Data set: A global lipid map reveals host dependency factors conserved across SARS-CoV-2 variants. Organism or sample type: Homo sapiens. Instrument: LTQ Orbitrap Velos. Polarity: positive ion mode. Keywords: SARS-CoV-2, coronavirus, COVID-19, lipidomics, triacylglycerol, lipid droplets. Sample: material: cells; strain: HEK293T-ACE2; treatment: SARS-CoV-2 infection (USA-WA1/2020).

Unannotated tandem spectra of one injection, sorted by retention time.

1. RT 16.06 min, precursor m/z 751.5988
183.977(7);227.201(7);255.187(10);
256.213(6);308.307(100);309.297(5);
326.239(5);406.339(3);578.670(7);
653.733(14);678.746(3);692.567(3);
693.601(18);707.510(4);712.340(5);
733.606(28);734.508(8);740.381(3)

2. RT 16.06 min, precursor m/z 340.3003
339.198(1);339.289(12);339.344(2);
340.117(1);340.210(6);340.301(100);
340.353(5);340.396(2)

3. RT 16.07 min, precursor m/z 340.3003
84.090(12);111.087(12);128.105(16);
136.168(13);137.087(24);163.109(12);
185.144(16);206.263(10);247.293(31);
256.312(12);265.250(90);268.156(16);
279.261(15);280.283(11);298.307(39);
305.277(20);322.338(100);323.239(42)

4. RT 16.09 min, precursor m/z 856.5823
184.029(22);227.150(9);258.010(35);
283.055(8);283.947(6);573.726(7);
599.518(100);600.465(12);671.518(6);
755.338(24);756.204(5);769.627(6);
797.829(4);798.438(6);815.219(4);
820.514(4);838.345(12);847.079(4)

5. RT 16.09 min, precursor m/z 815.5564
268.061(33);367.110(28);401.288(37);
405.167(24);417.381(39);519.243(65);
533.202(42);543.520(53);647.617(27);
721.420(53);739.649(83);756.500(32);
757.620(34);778.639(39);796.674(72);
797.491(100);801.533(29);806.902(61)

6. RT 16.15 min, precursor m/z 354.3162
353.305(22);354.227(7);354.317(100);
354.351(1);354.380(1);354.395(1)

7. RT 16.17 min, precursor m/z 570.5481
121.103(6);123.112(5);125.155(2);
135.162(9);137.151(4);149.157(5);
151.140(5);153.149(3);163.017(3);
172.205(3);207.174(4);225.186(50);
254.290(22);272.314(100);283.219(2);
328.397(11);496.550(12);514.756(2)

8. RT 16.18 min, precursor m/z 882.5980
255.994(2);258.018(30);520.572(2);
571.547(4);625.478(100);626.552(7);
780.777(7);781.530(17);824.597(4);
863.555(3);865.060(3)

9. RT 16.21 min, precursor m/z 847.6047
207.001(17);221.946(52);462.428(18);
571.211(5);592.569(11);604.534(10);
631.382(41);648.648(26);675.751(13);
734.676(17);746.535(51);789.552(100);
800.855(86);830.914(26)

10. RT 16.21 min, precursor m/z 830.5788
184.033(21);295.248(6);513.943(9);
519.668(8);570.558(100);588.305(10);
590.656(21);599.633(25);609.600(9);
672.189(17);685.339(11);703.895(10);
731.743(10);732.423(10);794.485(10);
796.869(5);812.593(76);813.618(10)

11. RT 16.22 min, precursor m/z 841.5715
183.931(26);255.154(34);271.168(32);
522.201(28);570.504(28);627.531(31);
639.669(33);657.496(31);658.589(25);
673.323(30);684.660(60);704.679(33);
781.387(43);782.577(41);800.703(52);
801.364(42);821.669(89);823.689(100)

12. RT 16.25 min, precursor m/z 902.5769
283.185(37);449.499(26);551.274(31);
580.453(34);590.593(35);620.556(26);
628.019(54);690.896(100);691.537(20);
719.904(27);730.448(37);733.580(24);
748.987(24);826.773(23);865.853(28);
884.159(60);885.617(26);897.276(79)

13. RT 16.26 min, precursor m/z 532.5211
225.251(76);226.228(8);252.282(3);
253.272(28);254.272(13);279.298(100);
280.291(8);281.306(31);307.344(73);
308.351(16)

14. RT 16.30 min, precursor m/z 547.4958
131.070(4);210.115(79);227.252(21);
233.794(6);279.310(6);291.349(7);
345.421(8);359.909(4);380.389(33);
381.376(7);417.501(5);428.012(5);
442.452(6);462.464(4);489.442(10);
513.897(5);529.513(19);530.490(100)

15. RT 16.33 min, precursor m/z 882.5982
257.980(34);571.507(3);583.835(2);
593.104(4);625.562(100);626.584(16);
697.764(3);737.415(3);781.608(30);
783.488(5);816.352(2);823.165(3);
824.598(3);864.495(3)

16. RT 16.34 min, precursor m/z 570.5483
121.052(4);123.035(4);135.051(9);
137.127(5);149.152(6);151.105(4);
158.107(3);163.082(4);172.172(4);
207.240(5);225.132(48);254.273(25);
271.315(6);272.285(100);328.328(15);
496.531(14);514.612(3);570.555(21)

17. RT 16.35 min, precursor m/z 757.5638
147.917(6);149.934(5);164.134(7);
166.073(5);184.074(37);184.976(5);
185.077(6);281.256(5);287.809(6);
288.930(6);300.260(6);350.811(6);
360.336(6);570.548(17);571.551(21);
572.555(100);591.006(5);605.528(6)

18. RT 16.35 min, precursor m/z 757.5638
570.538(15);571.659(24);572.512(100);
573.138(3)

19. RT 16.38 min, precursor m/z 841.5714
399.453(26);461.749(30);547.485(30);
570.514(88);618.389(34);627.607(55);
658.431(33);663.593(32);687.418(43);
717.516(33);728.934(27);735.457(34);
754.822(44);809.676(31);822.106(49);
822.723(27);823.773(54);831.346(100)

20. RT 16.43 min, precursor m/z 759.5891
184.076(20);366.085(8);383.124(9);
429.861(7);494.564(7);518.431(10);
533.515(8);570.625(11);571.587(24);
572.612(69);573.613(39);574.667(100);
618.702(21);638.718(13);678.619(9);
701.581(22);741.508(10);742.582(16)

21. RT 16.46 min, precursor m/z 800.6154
184.063(55);231.101(21);312.391(9);
478.288(10);496.377(31);511.255(13);
570.659(52);571.546(100);615.720(10);
617.395(18);625.575(13);627.527(88);
663.664(9);713.517(30);741.442(43);
742.657(34);782.605(39);783.514(20)

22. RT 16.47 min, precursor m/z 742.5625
184.029(100);227.238(41);311.372(28);
357.753(30);500.532(31);557.306(17);
560.376(56);570.621(46);575.489(26);
578.695(17);601.638(21);617.539(25);
626.711(17);644.723(30);706.470(48);
724.706(92);725.551(82);733.458(40)

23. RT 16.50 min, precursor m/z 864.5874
227.105(7);258.021(57);281.231(14);
312.801(15);324.291(13);383.281(7);
438.417(7);504.389(7);570.608(8);
607.482(100);608.347(10);643.551(12);
763.433(20);778.801(14);804.558(14);
806.531(17);846.620(22);847.409(14)

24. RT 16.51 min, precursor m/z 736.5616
183.924(16);227.287(4);235.092(14);
313.066(6);339.192(6);453.296(5);
458.214(5);496.274(7);509.187(4);
551.573(5);554.444(4);569.882(4);
570.723(10);595.442(100);660.710(7);
678.633(51);718.679(22);719.462(16)

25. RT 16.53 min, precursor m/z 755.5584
95.086(5);97.102(2);111.117(3);
149.134(2);184.074(80);185.078(11);
225.221(9);232.248(2);272.300(8);
299.260(5);319.710(2);346.337(4);
359.331(7);372.089(2);381.461(2);
555.603(2);570.549(100);581.723(2)

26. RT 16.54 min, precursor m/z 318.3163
176.069(2);182.973(3);190.093(2);
226.263(100);256.225(2);300.239(11);
301.259(6)

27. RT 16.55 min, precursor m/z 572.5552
123.034(6);135.049(16);136.028(12);
137.055(10);149.088(8);151.087(7);
225.166(54);226.148(47);227.233(10);
254.237(23);255.253(28);272.277(91);
273.255(100);274.240(24);328.346(12);
329.287(16);497.553(18);498.546(10)

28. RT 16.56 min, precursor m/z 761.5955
184.129(9);301.769(4);391.339(4);
409.216(5);451.367(4);515.441(5);
570.712(10);575.630(18);576.538(100);
577.208(5);618.541(4);681.775(5);
702.595(5);703.635(10);725.859(4);
743.872(23);744.669(9);753.239(5)

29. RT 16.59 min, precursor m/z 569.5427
93.867(6);95.086(13);109.101(7);
158.997(5);193.114(6);213.760(5);
225.223(14);243.081(6);271.291(10);
273.293(5);317.007(7);320.056(6);
329.667(5);335.782(7);479.201(7);
569.543(100)

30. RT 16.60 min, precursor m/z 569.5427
123.161(16);135.123(11);149.159(26);
225.262(100);254.275(17);269.174(8);
270.294(22);271.321(71);281.318(9);
291.306(11);327.249(14);328.247(10);
439.438(8);495.562(29);513.650(10);
524.281(8);551.534(16);555.234(12)

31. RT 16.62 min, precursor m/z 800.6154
231.023(12);287.003(5);436.970(5);
469.436(4);569.559(7);570.449(42);
571.538(100);613.451(9);615.556(10);
627.260(11);661.328(5);694.423(4);
713.696(7);741.376(11);742.523(8);
764.580(6);782.558(14);783.553(8)

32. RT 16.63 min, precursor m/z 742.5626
184.056(100);273.216(11);334.359(7);
346.411(7);408.391(27);435.284(6);
460.301(7);480.145(10);570.687(21);
582.677(9);601.497(12);613.429(8);
623.632(11);688.713(7);706.837(8);
722.615(37);724.709(16);725.559(16)

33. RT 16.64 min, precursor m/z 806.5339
183.954(100);184.938(25);186.179(11);
514.906(3);515.507(4);517.596(3);
533.493(13);551.468(4);570.511(3);
607.474(57);608.162(2);625.505(8);
687.503(8);694.723(3);705.456(11);
746.346(2);779.575(2);788.567(18)

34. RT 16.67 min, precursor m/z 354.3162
353.304(15);354.227(5);354.316(100);
354.351(1);354.380(1);354.394(1)

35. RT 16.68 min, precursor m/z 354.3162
116.015(9);119.050(16);123.048(8);
175.123(14);186.238(17);193.234(14);
211.014(15);244.212(11);265.089(11);
270.334(8);294.360(21);308.247(100);
309.368(59);312.196(16);318.200(11);
319.237(12);336.317(92);337.278(96)

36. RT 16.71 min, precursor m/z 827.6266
184.040(6);227.162(2);258.013(34);
464.450(2);541.350(2);570.505(100);
571.597(17);627.808(2);628.683(3);
644.525(7);661.387(2);725.658(3);
726.590(18);733.665(4);767.640(23);
768.501(42);795.860(2);809.733(8)

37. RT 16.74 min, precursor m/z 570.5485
121.013(5);123.101(5);134.977(11);
137.071(4);149.039(7);151.063(4);
153.108(3);158.131(4);163.048(3);
172.059(4);207.115(5);225.099(49);
254.239(22);271.316(4);272.211(100);
328.263(15);496.484(12);514.554(3)

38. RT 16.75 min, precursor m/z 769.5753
184.076(29);186.025(7);227.163(100);
228.119(22);255.203(7);311.254(16);
361.322(18);362.279(41);408.131(15);
409.313(17);465.303(10);517.354(8);
570.795(10);571.774(8);584.546(52);
628.547(13);671.033(9);751.735(13)

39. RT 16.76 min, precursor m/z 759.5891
183.914(23);184.993(22);245.953(31);
247.082(26);281.125(27);517.613(21);
531.376(21);571.481(57);572.622(100);
573.745(47);574.616(91);618.601(90);
678.176(21);686.880(26);698.006(28);
712.487(21);716.438(52);741.565(24)

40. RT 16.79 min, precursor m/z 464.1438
97.101(16);106.894(8);111.116(9);
149.045(15);159.155(10);184.206(73);
186.221(22);194.928(10);211.917(11);
263.221(10);317.289(11);343.015(34);
351.834(12);359.027(20);360.025(17);
361.027(100);380.116(15);431.086(27)

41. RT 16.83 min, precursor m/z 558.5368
251.257(13);252.266(10);253.288(33);
279.304(38);280.307(7);306.302(4);
307.328(100);308.339(12)

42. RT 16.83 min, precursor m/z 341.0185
91.058(7);285.282(1);324.988(16);
341.019(100)

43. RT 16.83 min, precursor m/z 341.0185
123.163(5);127.161(4);137.131(14);
181.142(3);215.175(3);216.262(3);
241.190(5);249.220(9);265.297(4);
280.223(3);285.294(26);295.236(9);
299.337(5);323.189(39);324.237(11);
325.010(100);326.107(15);327.388(5)

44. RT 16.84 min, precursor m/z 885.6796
282.960(19);319.355(17);342.193(10);
550.494(21);602.686(16);611.435(18);
625.578(100);627.583(13);628.542(13);
714.785(24);734.682(14);781.795(13);
789.773(12);803.923(18);825.748(17);
826.766(17);855.743(14);867.529(46)

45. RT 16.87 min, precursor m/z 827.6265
258.114(45);310.222(2);570.617(100);
571.656(12);601.928(3);628.433(10);
632.426(3);642.687(3);643.388(3);
644.560(16);645.563(2);726.007(7);
726.743(16);742.986(3);767.584(14);
768.603(33);769.752(5);809.637(4)

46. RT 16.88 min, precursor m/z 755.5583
184.074(100);185.077(13);570.549(19)

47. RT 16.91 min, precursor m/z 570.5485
121.114(5);123.116(8);135.045(10);
137.064(3);149.071(7);151.071(4);
158.204(3);163.125(3);172.127(3);
207.202(6);225.153(54);254.248(24);
271.317(5);272.262(100);328.286(14);
371.180(5);496.450(10);570.553(20)

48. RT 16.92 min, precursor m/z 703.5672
184.022(100);185.020(31);186.020(11);
685.583(18)

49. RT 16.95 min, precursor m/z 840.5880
239.996(11);257.996(80);324.389(15);
361.277(7);450.409(11);476.319(11);
572.811(7);583.567(100);641.535(8);
702.839(7);739.113(13);739.743(9);
746.554(7);750.489(6);780.485(14);
782.474(23);808.470(34);823.018(11)

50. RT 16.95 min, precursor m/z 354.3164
353.305(12);353.341(1);354.229(5);
354.284(1);354.316(100);354.395(1)

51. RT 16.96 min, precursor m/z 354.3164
103.132(71);158.992(8);170.117(12);
183.177(18);186.210(15);218.144(11);
267.041(24);269.268(8);277.244(22);
294.351(12);295.231(21);309.345(34);
319.341(42);322.352(23);327.365(14);
336.229(100);337.253(60);339.278(9)

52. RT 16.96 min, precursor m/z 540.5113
173.100(7);175.191(9);176.956(8);
327.121(100);343.274(16);373.305(16);
374.358(16);375.277(46);391.332(7);
420.404(18);436.203(9);439.351(18);
482.406(48);484.584(10);510.366(22);
522.418(30);523.478(99);531.367(8)

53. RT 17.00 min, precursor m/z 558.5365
251.210(100);252.203(12);253.210(8);
254.237(3);279.323(11);280.350(2);
305.259(31);306.272(5);307.296(40);
308.274(16)

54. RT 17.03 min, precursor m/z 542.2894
189.151(2);256.094(2);269.210(36);
287.243(35);374.393(4);441.274(100);
455.338(4);524.440(3)

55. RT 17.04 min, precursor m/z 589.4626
135.146(8);149.013(5);233.116(8);
251.210(28);265.161(30);309.332(5);
313.276(9);319.263(5);321.204(8);
325.193(8);327.315(8);339.326(29);
353.276(8);515.344(9);531.419(100);
533.282(5);571.684(17);572.436(81)

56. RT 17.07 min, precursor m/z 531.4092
111.085(7);122.928(3);125.080(2);
167.086(4);185.186(4);273.181(34);
291.166(29);345.203(100);512.143(2);
513.344(33)

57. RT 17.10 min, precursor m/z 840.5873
256.746(7);258.053(94);281.335(5);
324.395(14);361.318(7);421.393(4);
441.278(5);541.348(6);543.382(7);
570.455(9);583.551(100);584.591(7);
602.272(5);610.436(8);681.262(5);
738.021(6);739.498(28);782.312(6)

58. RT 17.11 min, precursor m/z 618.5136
255.238(12);257.167(8);279.257(15);
296.352(6);299.150(7);303.255(22);
311.245(8);323.392(19);339.062(6);
437.280(6);451.359(14);531.408(100);
555.174(18);557.436(11);560.584(6);
599.576(9);600.506(47);601.506(77)

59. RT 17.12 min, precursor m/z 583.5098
185.106(5);187.052(5);197.121(6);
203.154(11);261.292(6);267.230(7);
269.159(14);277.240(8);279.217(100);
285.253(16);287.176(6);416.368(7);
425.451(6);491.502(23);509.474(12);
547.447(10);564.801(4);565.537(39)

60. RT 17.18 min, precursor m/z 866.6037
208.035(5);258.025(100);318.235(7);
324.283(8);361.368(9);414.047(8);
415.881(9);522.272(6);549.269(4);
562.404(4);609.477(100);741.098(9);
764.616(8);765.728(11);805.091(6);
808.751(20);809.717(10);840.522(13)

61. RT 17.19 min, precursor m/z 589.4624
135.132(27);149.117(25);251.163(77);
253.085(25);263.248(42);265.286(100);
271.202(24);279.229(24);307.346(41);
313.252(26);319.283(50);321.348(80);
325.341(53);327.373(43);339.372(89);
341.351(33);515.550(28);531.401(65)

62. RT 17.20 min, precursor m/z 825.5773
184.093(4);255.160(4);328.217(4);
434.393(4);477.138(4);505.322(8);
626.614(5);639.623(12);640.702(100);
651.720(10);652.588(39);657.351(4);
766.598(7);767.643(20);795.739(4);
807.669(22);808.725(18);820.665(5)

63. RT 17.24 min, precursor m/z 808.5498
102.055(100);170.201(7);184.075(86);
185.078(15);422.883(6);433.028(7);
439.985(6);451.948(6);463.687(6);
535.492(27);553.499(11);591.516(11);
609.525(63);659.854(7);677.533(6);
736.350(7);765.687(7);808.542(7)

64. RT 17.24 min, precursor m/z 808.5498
183.979(6);361.298(3);517.435(5);
535.512(11);591.637(2);609.501(100);
623.530(6);627.600(4);689.555(9);
696.572(3);707.578(22);790.577(18);
791.563(2)

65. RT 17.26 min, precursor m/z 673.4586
149.102(11);347.303(20);351.432(10);
365.381(23);454.362(20);460.297(15);
473.316(17);543.063(15);546.482(11);
566.969(31);569.232(19);569.843(13);
602.522(11);612.639(14);623.737(22);
644.632(20);655.561(100);656.545(17)

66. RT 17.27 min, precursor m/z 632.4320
173.085(37);179.012(7);255.096(100);
325.353(3);477.459(3);479.101(42)

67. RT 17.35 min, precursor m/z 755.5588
184.074(100);185.078(14);570.550(12)

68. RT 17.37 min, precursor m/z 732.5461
184.053(100);185.033(26);186.027(12);
714.727(2)

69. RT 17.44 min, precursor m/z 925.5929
299.030(34);343.191(78);479.240(44);
547.215(49);570.586(27);585.306(41);
621.381(25);627.533(31);628.574(30);
641.406(46);643.543(23);665.618(100);
683.380(36);795.780(34);866.618(27);
867.709(32);907.801(28);908.646(29)

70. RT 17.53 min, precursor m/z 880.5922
184.237(25);237.252(14);254.099(15);
365.336(15);524.543(12);578.537(24);
614.749(27);623.733(20);695.531(19);
721.695(13);730.510(12);738.940(12);
779.712(27);811.853(17);821.588(13);
822.574(26);862.771(100);880.581(46)

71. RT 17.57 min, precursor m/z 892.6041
315.965(86);577.496(100);578.439(12);
733.386(6)

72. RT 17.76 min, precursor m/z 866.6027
258.076(72);309.284(8);352.385(17);
379.349(4);395.394(6);496.171(5);
578.505(11);609.517(100);632.037(4);
680.562(9);681.651(21);682.570(5);
697.946(5);765.498(19);808.393(7);
822.115(5);848.709(9);851.291(9)

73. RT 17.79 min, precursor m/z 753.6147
184.074(51);186.045(8);310.287(40);
401.453(10);447.652(7);450.362(14);
465.222(8);559.404(9);570.569(50);
579.693(9);580.558(16);598.509(9);
670.529(8);693.854(18);694.601(100);
695.596(12);735.415(33);742.469(7)

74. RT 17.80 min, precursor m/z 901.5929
298.825(84);319.150(36);337.247(47);
341.286(18);455.138(55);459.198(20);
477.130(18);543.254(100);545.241(21);
561.163(66);617.132(68);639.381(20);
641.472(26);659.682(18);757.514(42);
758.435(31);796.054(18);883.411(37)
